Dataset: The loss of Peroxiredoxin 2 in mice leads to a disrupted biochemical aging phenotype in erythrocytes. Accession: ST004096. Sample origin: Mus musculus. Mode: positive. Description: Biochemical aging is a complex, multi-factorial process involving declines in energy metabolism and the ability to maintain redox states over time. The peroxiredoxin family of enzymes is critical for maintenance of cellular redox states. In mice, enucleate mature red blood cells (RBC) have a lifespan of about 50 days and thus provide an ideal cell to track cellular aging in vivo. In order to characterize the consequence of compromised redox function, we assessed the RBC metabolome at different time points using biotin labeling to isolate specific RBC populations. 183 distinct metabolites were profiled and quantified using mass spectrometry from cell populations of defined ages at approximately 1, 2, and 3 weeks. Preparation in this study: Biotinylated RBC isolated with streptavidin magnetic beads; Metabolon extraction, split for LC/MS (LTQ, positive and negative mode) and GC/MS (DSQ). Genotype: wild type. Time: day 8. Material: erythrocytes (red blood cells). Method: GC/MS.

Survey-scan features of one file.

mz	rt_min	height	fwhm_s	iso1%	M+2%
267.1	17.16	2.7e5	13	-	-
205.6	17.22	2.8e5	10	-	-
206.3	17.23	2.8e5	2	-	-
206.0	17.27	3.7e5	2	-	-
221.1	17.31	2.7e5	10	-	-
146.7	17.32	2.7e5	1	-	-
280.5	17.42	3.3e5	5	-	-
72.5	17.49	5.8e5	3	-	-
324.8	17.58	2.7e5	2	-	-
206.0	17.61	3.0e5	2	-	-
429.1	17.61	2.8e5	4	-	-
205.3	17.63	2.8e5	2	-	-
206.1	17.69	4.4e5	11	-	-
72.4	17.72	4.2e5	3	-	-
280.4	17.76	2.7e5	4	-	-
190.6	17.80	2.8e5	1	-	-
206.4	17.81	4.1e5	3	-	-
72.3	17.88	3.3e5	3	-	-
205.6	17.95	2.8e5	4	-	-
280.6	17.99	3.5e5	2	-	-
